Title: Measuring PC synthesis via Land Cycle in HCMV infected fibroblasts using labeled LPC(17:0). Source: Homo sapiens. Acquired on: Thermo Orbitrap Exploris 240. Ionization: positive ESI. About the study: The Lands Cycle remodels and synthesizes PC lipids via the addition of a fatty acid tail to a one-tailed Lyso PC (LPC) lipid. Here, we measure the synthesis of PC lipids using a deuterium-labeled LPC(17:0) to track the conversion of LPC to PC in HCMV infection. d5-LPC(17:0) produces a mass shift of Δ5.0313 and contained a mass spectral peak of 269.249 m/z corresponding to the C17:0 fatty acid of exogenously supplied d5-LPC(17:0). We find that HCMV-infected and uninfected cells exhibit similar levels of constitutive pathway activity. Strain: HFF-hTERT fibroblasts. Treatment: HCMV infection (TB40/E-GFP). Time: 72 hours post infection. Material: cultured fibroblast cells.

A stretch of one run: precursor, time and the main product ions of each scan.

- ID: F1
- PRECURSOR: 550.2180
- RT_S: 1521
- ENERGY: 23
mz	abundance
74.076	0.88
141.025	1.00
255.853	0.97
302.914	0.91
//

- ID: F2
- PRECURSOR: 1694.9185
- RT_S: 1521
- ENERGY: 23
mz	abundance
161.413	0.63
163.948	0.61
202.089	1.00
292.239	0.63
342.095	0.64
350.084	0.71
562.008	0.69
1066.848	0.77
1336.886	0.77
1366.305	0.78
1422.959	0.76
//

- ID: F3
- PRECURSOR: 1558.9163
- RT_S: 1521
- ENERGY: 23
mz	abundance
175.101	0.49
176.383	0.47
191.417	0.57
202.089	1.00
207.705	0.50
213.270	0.63
261.681	0.54
265.526	0.47
353.010	0.49
721.234	0.48
1121.950	0.55
//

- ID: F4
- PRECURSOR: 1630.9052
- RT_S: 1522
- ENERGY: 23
mz	abundance
163.220	0.90
164.136	0.91
194.375	0.78
318.410	0.84
349.909	0.89
487.505	0.83
566.553	0.90
890.944	1.00
1283.919	1.00
//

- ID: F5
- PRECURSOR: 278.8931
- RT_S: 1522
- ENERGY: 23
mz	abundance
57.036	0.77
67.004	0.74
132.004	0.77
187.217	0.71
202.066	1.00
//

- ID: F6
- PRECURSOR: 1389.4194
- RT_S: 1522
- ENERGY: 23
mz	abundance
158.981	0.52
161.184	0.54
202.089	1.00
362.852	0.63
538.802	0.60
967.360	0.73
//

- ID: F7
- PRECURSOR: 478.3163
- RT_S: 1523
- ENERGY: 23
mz	abundance
51.172	0.65
57.291	0.64
57.564	0.77
67.310	0.69
83.724	0.71
86.141	0.72
90.217	0.79
93.387	0.74
95.866	0.81
214.294	0.72
226.207	1.00
//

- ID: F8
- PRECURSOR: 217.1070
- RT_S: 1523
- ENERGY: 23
mz	abundance
149.936	0.24
155.071	0.32
211.226	0.26
217.106	1.00
//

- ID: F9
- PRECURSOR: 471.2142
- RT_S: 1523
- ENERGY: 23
mz	abundance
162.985	0.32
202.066	0.58
366.775	0.32
471.214	1.00
//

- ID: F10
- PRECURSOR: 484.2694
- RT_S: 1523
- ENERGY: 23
mz	abundance
104.104	0.45
132.859	0.50
262.968	0.48
270.809	0.48
295.187	0.50
352.296	0.64
484.275	1.00
//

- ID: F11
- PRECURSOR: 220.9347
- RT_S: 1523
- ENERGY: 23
mz	abundance
70.881	0.22
90.977	1.00
//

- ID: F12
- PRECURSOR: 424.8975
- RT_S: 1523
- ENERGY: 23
mz	abundance
90.078	0.76
145.085	0.87
217.954	1.00
289.257	0.88
340.672	0.89
395.906	0.86
//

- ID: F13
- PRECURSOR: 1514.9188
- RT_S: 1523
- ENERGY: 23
mz	abundance
165.363	0.92
196.338	0.81
212.246	0.79
222.694	0.78
261.339	0.78
307.983	0.77
310.198	0.77
310.612	0.72
347.668	0.83
576.744	0.77
1242.712	0.84
1330.741	1.00
//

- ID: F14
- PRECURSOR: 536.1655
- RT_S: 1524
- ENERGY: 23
mz	abundance
82.945	0.23
96.046	0.25
158.084	0.27
202.066	0.57
281.051	0.39
299.061	1.00
415.037	0.52
503.106	0.43
//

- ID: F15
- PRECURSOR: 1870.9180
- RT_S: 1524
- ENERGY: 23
mz	abundance
156.295	1.00
171.978	0.83
199.419	0.91
210.015	0.91
214.933	0.82
268.150	0.90
333.386	0.90
398.362	0.87
454.784	0.89
649.977	0.92
1151.911	0.89
//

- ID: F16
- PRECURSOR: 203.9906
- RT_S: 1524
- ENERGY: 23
mz	abundance
88.978	0.15
122.145	0.12
126.853	0.13
203.990	1.00
//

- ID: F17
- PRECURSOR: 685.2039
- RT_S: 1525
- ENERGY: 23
mz	abundance
176.014	0.32
239.093	0.31
357.066	0.35
429.086	0.35
430.088	0.76
431.088	0.79
432.086	1.00
510.271	0.32
524.904	0.34
532.027	0.35
//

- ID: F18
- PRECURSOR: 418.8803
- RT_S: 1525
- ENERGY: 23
mz	abundance
189.160	1.00
194.089	0.89
252.298	0.89
293.126	0.99
407.341	0.98
//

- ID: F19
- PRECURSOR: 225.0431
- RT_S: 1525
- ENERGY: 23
mz	abundance
85.927	0.33
86.083	0.31
110.954	0.37
218.152	0.40
225.043	1.00
//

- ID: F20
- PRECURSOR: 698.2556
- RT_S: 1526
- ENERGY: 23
mz	abundance
239.095	0.66
295.102	1.00
369.122	0.91
376.780	0.36
458.549	0.32
470.753	0.33
507.253	0.33
547.951	0.36
575.645	0.42
633.167	0.36
//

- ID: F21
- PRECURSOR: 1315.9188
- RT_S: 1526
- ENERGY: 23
mz	abundance
202.089	1.00
265.243	0.63
358.161	0.69
479.086	0.58
658.069	0.73
960.634	0.76
982.291	0.70
//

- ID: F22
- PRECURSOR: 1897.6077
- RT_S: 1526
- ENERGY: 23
mz	abundance
175.256	0.50
181.258	0.49
195.786	0.52
202.089	1.00
202.830	0.48
218.505	0.52
294.499	0.42
294.520	0.44
294.792	0.45
317.658	0.50
344.394	0.52
698.586	0.53
778.885	0.46
1137.842	0.62
//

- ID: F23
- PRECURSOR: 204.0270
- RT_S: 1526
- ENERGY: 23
mz	abundance
88.978	0.20
204.027	1.00
//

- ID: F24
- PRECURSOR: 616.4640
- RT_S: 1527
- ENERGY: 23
mz	abundance
69.941	0.90
92.918	0.93
557.011	0.97
557.822	1.00
560.515	0.91
601.584	0.94
//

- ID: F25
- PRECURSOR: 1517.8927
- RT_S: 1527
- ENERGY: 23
mz	abundance
242.588	0.73
255.873	0.86
461.941	1.00
620.707	0.86
895.967	0.92
899.676	0.80
1104.723	0.94
//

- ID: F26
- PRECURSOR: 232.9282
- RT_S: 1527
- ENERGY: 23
mz	abundance
84.959	1.00
104.131	0.89
105.006	0.67
109.102	0.75
228.109	0.82
//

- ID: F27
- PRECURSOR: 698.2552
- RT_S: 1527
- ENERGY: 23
mz	abundance
107.975	0.94
148.843	0.93
249.871	1.00
261.795	0.89
498.347	0.87
552.764	0.99
613.668	0.89
//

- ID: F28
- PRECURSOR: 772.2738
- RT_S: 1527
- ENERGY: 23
mz	abundance
91.918	0.55
187.818	0.55
202.089	1.00
249.028	0.56
252.882	0.54
254.748	0.56
284.775	0.61
519.077	0.61
556.190	0.51
//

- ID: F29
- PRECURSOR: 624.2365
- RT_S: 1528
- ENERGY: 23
mz	abundance
96.921	0.59
97.906	0.53
120.916	0.57
209.836	0.56
239.094	0.72
246.109	0.56
290.918	0.54
294.694	0.56
295.102	1.00
320.681	0.58
//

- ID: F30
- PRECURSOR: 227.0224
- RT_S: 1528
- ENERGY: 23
mz	abundance
94.969	0.98
153.160	0.80
172.079	0.99
220.932	1.00
//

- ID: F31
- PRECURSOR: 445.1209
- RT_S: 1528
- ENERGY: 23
mz	abundance
90.121	0.31
161.899	0.35
185.037	0.33
240.805	0.36
312.242	0.33
330.859	0.37
348.876	0.36
359.028	1.00
//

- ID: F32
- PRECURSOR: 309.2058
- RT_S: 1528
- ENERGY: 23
mz	abundance
52.924	0.86
53.877	0.81
70.701	0.97
73.345	0.88
74.310	0.78
78.574	1.00
96.036	0.87
108.421	0.83
142.780	0.88
158.426	0.88
169.110	0.92
218.434	0.94
278.531	0.87
289.546	0.96
//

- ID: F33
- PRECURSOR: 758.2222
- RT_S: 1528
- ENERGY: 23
mz	abundance
146.978	0.06
149.045	0.09
167.056	0.07
221.085	0.15
225.043	0.09
239.095	0.17
281.051	0.37
295.102	0.07
299.062	1.00
341.017	0.11
355.071	0.40
359.029	0.34
387.295	0.06
415.037	0.42
429.089	0.66
452.653	0.06
503.107	0.62
758.221	0.08
//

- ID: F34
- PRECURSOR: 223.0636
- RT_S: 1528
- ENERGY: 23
mz	abundance
67.925	0.13
90.128	0.15
104.017	0.14
138.030	0.13
223.063	1.00
//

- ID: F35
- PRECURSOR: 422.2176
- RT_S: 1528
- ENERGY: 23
mz	abundance
66.997	0.76
130.977	0.86
244.940	0.92
258.065	0.90
261.812	1.00
//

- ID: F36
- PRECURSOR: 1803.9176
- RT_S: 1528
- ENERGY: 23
mz	abundance
555.672	0.84
653.500	0.94
848.526	1.00
1235.274	0.90
1533.917	0.85
//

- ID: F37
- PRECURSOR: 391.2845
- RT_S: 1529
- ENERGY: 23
mz	abundance
71.922	0.50
102.118	0.46
148.167	0.45
202.066	1.00
296.273	0.51
//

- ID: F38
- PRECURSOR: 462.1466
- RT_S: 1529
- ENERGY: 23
mz	abundance
83.926	0.97
86.048	0.89
98.046	0.87
121.843	0.93
202.824	0.99
301.882	0.94
301.970	0.90
427.812	1.00
//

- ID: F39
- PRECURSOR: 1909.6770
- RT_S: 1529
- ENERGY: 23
mz	abundance
157.820	0.83
214.226	0.98
471.896	0.97
960.017	0.97
1339.322	1.00
//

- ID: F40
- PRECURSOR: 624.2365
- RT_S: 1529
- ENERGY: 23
mz	abundance
67.075	0.96
77.516	0.91
77.798	0.91
80.948	0.92
93.331	0.81
116.693	0.95
131.423	0.91
133.424	1.00
173.592	1.00
//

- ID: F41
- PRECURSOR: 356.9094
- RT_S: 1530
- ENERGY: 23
mz	abundance
78.105	0.78
134.037	0.88
287.007	1.00
//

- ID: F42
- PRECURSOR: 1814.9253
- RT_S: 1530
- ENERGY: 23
mz	abundance
190.048	0.85
193.572	0.85
194.006	0.67
243.435	0.95
264.088	0.83
264.107	0.84
272.044	0.77
278.998	0.72
284.313	0.89
328.687	0.76
422.661	0.92
492.927	0.80
618.837	0.97
949.660	1.00
//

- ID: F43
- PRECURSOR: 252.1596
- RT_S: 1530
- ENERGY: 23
mz	abundance
83.022	0.19
143.009	0.22
176.820	0.18
252.159	1.00
//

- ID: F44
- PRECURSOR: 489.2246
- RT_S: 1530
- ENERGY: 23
mz	abundance
54.925	0.07
81.975	0.07
89.901	0.08
139.035	0.07
155.006	0.07
234.909	0.07
448.815	0.07
489.225	1.00
//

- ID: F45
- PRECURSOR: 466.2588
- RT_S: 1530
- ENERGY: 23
mz	abundance
82.187	1.00
86.880	0.95
99.683	0.96
152.217	0.94
165.223	0.88
323.513	0.97
413.648	0.93
//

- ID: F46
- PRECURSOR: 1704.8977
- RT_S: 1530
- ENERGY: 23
mz	abundance
218.065	0.79
372.672	0.66
391.167	0.72
416.063	0.79
670.935	1.00
696.535	0.78
704.236	0.85
917.650	0.90
//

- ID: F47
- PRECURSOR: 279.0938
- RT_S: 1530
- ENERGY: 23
mz	abundance
53.364	0.18
54.167	0.19
68.141	0.22
68.212	0.20
84.774	0.21
108.263	0.19
125.886	0.21
260.487	0.18
279.094	1.00
//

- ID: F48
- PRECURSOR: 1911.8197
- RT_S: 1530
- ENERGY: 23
mz	abundance
166.124	1.00
461.587	1.00
753.330	1.00
1396.400	0.99
//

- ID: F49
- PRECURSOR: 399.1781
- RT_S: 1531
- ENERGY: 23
mz	abundance
80.936	0.03
135.964	0.03
191.949	0.03
339.810	0.03
346.867	0.03
399.178	1.00
//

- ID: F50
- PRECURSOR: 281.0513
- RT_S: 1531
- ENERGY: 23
mz	abundance
61.264	0.59
74.680	0.66
143.335	0.52
281.051	1.00
//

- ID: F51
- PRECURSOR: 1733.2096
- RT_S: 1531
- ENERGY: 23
mz	abundance
153.070	0.84
157.069	0.82
171.328	0.89
185.854	0.87
238.102	0.89
289.769	0.81
436.878	0.89
1294.544	1.00
//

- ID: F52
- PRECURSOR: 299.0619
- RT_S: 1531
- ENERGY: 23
mz	abundance
52.485	0.81
59.370	0.78
69.419	0.83
71.793	0.81
76.142	0.95
81.810	0.90
96.142	0.89
129.819	0.87
186.508	0.85
250.241	0.90
294.114	1.00
//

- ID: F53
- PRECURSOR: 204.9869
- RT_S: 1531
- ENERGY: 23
mz	abundance
88.978	0.14
123.968	0.09
204.987	1.00
//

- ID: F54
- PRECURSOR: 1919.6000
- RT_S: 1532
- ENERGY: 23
mz	abundance
154.559	0.50
185.688	0.66
202.089	1.00
228.557	0.55
384.867	0.48
437.166	0.56
517.056	0.54
566.052	0.62
638.241	0.67
847.866	0.56
1059.597	0.66
1158.408	0.62
1445.395	0.74
//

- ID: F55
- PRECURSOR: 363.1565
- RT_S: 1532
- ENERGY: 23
mz	abundance
233.055	0.49
269.713	0.21
297.780	0.20
363.157	1.00
//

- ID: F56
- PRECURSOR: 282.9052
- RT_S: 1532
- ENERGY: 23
mz	abundance
53.024	0.75
84.997	0.70
101.908	0.65
104.012	0.74
111.103	0.60
202.066	1.00
//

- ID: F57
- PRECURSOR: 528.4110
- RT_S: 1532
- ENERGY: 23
mz	abundance
164.171	0.88
164.861	0.86
165.965	0.98
189.950	0.85
215.995	0.94
246.216	0.92
340.090	1.00
//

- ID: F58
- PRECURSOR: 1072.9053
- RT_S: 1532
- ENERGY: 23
mz	abundance
142.896	0.86
203.027	0.98
662.736	0.99
957.878	1.00
//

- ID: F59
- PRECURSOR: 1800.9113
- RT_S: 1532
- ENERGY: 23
mz	abundance
407.513	0.82
554.411	1.00
752.533	0.74
753.102	0.79
1254.777	0.85
1429.526	0.83
//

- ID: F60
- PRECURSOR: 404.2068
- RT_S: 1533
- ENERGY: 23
mz	abundance
62.953	0.81
67.950	0.84
70.953	0.86
106.112	0.88
203.003	0.91
239.889	1.00
353.888	0.97
353.943	1.00
354.970	0.90
//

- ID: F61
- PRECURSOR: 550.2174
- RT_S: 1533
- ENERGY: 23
mz	abundance
69.570	0.84
71.866	0.88
81.204	0.88
81.618	0.93
95.511	0.94
104.113	0.98
107.515	0.92
124.501	0.87
210.549	0.82
274.294	1.00
433.486	0.88
//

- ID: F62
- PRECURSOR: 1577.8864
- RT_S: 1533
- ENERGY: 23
mz	abundance
166.870	0.33
199.768	0.35
203.086	1.00
212.589	0.38
251.514	0.31
254.765	0.30
270.450	0.30
316.163	0.31
338.036	0.36
339.062	0.32
344.382	0.31
358.896	0.30
445.645	0.36
561.637	0.35
674.547	0.31
696.891	0.32
797.779	0.32
1163.563	0.37
//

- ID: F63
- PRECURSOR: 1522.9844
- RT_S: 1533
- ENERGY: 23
mz	abundance
187.859	0.85
197.245	0.84
201.365	0.87
210.356	0.94
556.092	0.95
1182.984	0.94
1295.655	1.00
//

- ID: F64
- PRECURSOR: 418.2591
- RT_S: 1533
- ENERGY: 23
mz	abundance
65.964	0.78
201.070	1.00
203.159	0.80
234.908	0.85
282.905	0.76
368.882	0.88
//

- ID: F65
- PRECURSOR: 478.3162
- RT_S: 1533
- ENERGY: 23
mz	abundance
97.067	0.74
129.919	0.83
129.934	0.80
145.111	0.85
205.833	0.80
274.291	0.90
440.703	1.00
//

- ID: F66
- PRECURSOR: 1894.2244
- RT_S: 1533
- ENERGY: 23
mz	abundance
151.131	0.91
162.898	0.86
167.611	0.85
210.281	0.86
454.800	0.99
471.811	1.00
1100.109	0.96
//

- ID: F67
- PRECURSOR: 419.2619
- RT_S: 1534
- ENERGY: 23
mz	abundance
174.909	1.00
192.941	0.93
248.881	0.80
325.885	0.99
335.810	0.85
340.278	0.99
350.893	0.83
368.085	0.91
//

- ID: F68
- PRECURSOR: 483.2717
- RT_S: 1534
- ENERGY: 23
mz	abundance
52.460	0.98
58.632	0.99
60.557	0.91
75.801	0.85
103.361	0.92
138.333	1.00
192.410	0.91
227.486	0.88
320.438	0.96
426.116	0.89
//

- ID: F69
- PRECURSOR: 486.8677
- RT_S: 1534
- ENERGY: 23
mz	abundance
59.914	0.79
62.950	0.77
65.019	0.86
98.078	1.00
138.859	0.94
160.828	0.90
223.871	0.84
260.028	0.86
371.303	0.90
422.266	0.82
//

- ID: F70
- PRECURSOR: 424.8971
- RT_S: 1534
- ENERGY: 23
mz	abundance
202.089	1.00
319.098	0.53
//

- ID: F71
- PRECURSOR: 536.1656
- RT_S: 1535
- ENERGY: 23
mz	abundance
179.999	0.23
201.113	0.26
281.051	0.29
299.061	1.00
303.894	0.25
332.217	0.26
408.917	0.25
415.036	0.47
468.015	0.27
470.026	0.24
503.106	0.46
//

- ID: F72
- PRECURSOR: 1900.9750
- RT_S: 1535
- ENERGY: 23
mz	abundance
199.066	0.48
200.444	0.58
202.089	1.00
228.008	0.54
293.843	0.50
356.628	0.54
439.686	0.55
639.816	0.64
1812.771	0.64
//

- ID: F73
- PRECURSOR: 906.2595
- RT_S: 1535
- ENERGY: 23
mz	abundance
266.911	0.58
292.902	0.56
429.089	1.00
442.678	0.64
605.490	0.63
//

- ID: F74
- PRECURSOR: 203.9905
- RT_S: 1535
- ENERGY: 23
mz	abundance
79.041	0.16
94.977	0.13
129.882	0.17
134.145	0.17
198.039	0.13
203.991	1.00
//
